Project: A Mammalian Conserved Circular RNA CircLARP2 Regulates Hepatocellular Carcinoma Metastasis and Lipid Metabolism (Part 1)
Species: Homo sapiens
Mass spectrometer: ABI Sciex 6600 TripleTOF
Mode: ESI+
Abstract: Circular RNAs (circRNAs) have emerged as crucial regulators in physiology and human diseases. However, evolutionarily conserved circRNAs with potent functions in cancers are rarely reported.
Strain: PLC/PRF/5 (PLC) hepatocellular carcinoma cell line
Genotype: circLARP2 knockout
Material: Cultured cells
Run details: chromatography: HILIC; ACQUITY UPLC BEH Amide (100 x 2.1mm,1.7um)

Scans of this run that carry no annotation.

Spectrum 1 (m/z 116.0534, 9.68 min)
56.0593 25
59.9882 25
70.0705 100

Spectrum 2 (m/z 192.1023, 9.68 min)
42.0325 33
58.9986 100
86.9928 100
88.0379 33
100.0117 67
100.0272 67

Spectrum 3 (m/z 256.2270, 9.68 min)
45.0323 100

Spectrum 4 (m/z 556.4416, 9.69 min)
89.0534 100
133.0794 100
177.1025 100
221.1304 100
371.2244 100
371.2406 100

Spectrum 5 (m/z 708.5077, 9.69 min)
206.0424 50
607.3779 50
607.4265 50
663.4117 50
663.4371 100

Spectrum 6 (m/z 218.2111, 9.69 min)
70.0645 50
84.0804 100
112.1125 50

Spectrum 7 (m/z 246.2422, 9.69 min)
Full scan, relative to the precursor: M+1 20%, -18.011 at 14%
57.0675 50
70.0598 50
88.0748 100
100.0735 50
228.2241 50

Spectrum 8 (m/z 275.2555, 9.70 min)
70.0622 50
128.9505 100
129.1373 50
169.1049 100
240.1625 50
257.2573 50

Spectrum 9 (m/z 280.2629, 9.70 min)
72.0808 36
81.0644 18
97.0283 18
101.0599 36
149.0209 100
150.0296 89
202.0418 36
202.0538 36
216.1229 36
244.1291 36

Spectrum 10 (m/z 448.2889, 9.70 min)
98.9786 100
222.9121 100
224.8928 100
370.8532 100

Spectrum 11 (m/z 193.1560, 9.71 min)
59.0472 100

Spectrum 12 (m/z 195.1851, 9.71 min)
45.0332 100
55.0569 33
163.0494 33
195.1859 33

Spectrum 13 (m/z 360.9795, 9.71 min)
116.0477 100
129.1038 100
282.8669 100

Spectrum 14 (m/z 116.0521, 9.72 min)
59.9947 100
70.0657 60

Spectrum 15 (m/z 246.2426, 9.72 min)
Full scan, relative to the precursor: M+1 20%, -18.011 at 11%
43.0516 33
44.0513 33
57.0739 67
70.0645 67
88.0761 100
100.0791 67
106.0893 67
175.0978 67
187.0890 67
228.2241 67

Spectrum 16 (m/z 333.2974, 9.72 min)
98.9842 50
136.0623 100
191.0908 50

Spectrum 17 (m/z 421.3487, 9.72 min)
421.3214 100

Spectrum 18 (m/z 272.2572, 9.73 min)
138.0959 100

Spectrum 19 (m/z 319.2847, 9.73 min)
319.2854 100

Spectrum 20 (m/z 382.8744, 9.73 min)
164.9281 100

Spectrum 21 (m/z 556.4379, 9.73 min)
133.0809 100

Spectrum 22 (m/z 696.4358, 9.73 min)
89.0587 33
660.7862 33
678.8792 33
679.4175 100

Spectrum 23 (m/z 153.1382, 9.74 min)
96.0701 50
109.0787 100
124.1045 50
153.1421 100

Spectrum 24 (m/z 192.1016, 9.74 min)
58.9943 100
86.9849 50
100.0244 100
104.9965 50
108.0801 50
134.0554 50
149.0777 50
192.1024 100

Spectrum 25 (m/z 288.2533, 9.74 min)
168.9643 100

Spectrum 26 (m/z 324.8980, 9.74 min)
46.0670 100
97.0339 100

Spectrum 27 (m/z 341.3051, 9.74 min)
46.0641 100
77.0380 100
152.0572 100
165.0672 100
229.0444 100
247.0493 100

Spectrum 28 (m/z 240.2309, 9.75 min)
240.2171 100

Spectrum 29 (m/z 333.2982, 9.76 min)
98.9787 100
123.0501 100
136.0575 100

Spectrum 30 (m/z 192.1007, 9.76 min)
42.0307 33
58.9943 67
72.0808 33
86.9902 100
88.0392 67
100.0188 100
100.0272 100
149.0845 67
150.0882 100
150.1020 67

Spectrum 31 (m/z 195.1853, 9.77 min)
45.0351 100
89.0521 20
105.0657 20
135.0481 40
136.0461 60
138.1092 20
138.1207 20
152.1248 20
166.1359 20
195.1822 60

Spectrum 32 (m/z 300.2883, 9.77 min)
45.0332 100
89.0574 100
133.0842 100

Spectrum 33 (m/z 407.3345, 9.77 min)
304.9153 100

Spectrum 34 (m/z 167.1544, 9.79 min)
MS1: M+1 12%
70.0669 33
77.0355 33
80.0579 33
84.9977 33
91.0509 33
94.0628 33
95.0535 33
96.0576 33
109.0727 33
167.1534 100

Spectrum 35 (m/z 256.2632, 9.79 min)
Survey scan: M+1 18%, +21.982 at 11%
45.0322 50
57.0643 50
67.0569 100
69.0694 50
71.0442 50
74.0627 50
81.0619 50
88.0747 50
109.1006 100
256.2597 100

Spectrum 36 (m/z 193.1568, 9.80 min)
43.0157 100
119.0566 100

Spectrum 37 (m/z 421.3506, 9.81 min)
366.8643 100

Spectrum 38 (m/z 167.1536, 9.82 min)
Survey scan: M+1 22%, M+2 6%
95.0578 50
110.0908 100

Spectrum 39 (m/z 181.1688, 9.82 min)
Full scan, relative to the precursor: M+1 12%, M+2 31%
54.9851 33
88.0234 33
98.9774 100
109.0758 33
124.0999 33
163.0748 33
181.1650 67

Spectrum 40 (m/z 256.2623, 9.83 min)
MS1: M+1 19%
41.0354 50
45.0285 50
57.0729 100
67.0536 100
69.0672 50
74.0580 50
88.0749 100
89.0561 50
95.0838 50

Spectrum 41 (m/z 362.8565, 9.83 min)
116.0493 100
164.9265 50

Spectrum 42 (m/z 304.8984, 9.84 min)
57.0707 100
112.1111 100

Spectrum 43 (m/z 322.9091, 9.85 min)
244.9160 50
304.8834 50
304.9030 100

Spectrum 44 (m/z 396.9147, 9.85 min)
59.0602 100

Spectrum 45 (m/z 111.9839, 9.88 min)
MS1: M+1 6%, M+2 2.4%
83.9092 100

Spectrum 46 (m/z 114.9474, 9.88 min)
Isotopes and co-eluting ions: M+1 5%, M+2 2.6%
42.0325 67
44.0476 33
44.0532 67
55.0528 100
56.0478 33
57.0569 100
72.0797 33

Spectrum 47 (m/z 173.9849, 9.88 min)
72.0749 100
118.0775 50

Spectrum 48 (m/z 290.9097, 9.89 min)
146.9851 100
206.0586 50

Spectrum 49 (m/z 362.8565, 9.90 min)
59.9882 36
81.0644 36
88.0207 64
89.0547 36
116.0447 64
116.0553 100
128.9554 36
140.9725 36
162.8970 36
251.0476 64

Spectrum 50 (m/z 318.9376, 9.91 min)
319.3081 100

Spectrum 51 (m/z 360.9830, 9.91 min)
116.0507 100
129.0128 25
185.0782 25
244.9312 25
264.9913 25

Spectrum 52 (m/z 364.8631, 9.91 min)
116.0522 50
328.9213 100
328.9366 50

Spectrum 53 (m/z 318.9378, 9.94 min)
88.0708 50
157.0427 100
270.2785 50
271.2798 100

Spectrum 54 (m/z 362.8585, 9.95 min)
58.0611 33
88.0180 67
116.0537 100
244.9267 33
251.0541 33
266.9001 33
303.9049 33
304.8758 33
326.8880 67

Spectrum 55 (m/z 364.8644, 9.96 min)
45.0341 29
88.9751 50
89.0573 29
116.0552 79
128.9537 29
146.9849 29
206.0502 29
278.1387 29
284.8912 29
328.9364 100

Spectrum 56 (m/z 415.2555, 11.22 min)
89.0641 4
119.0814 100
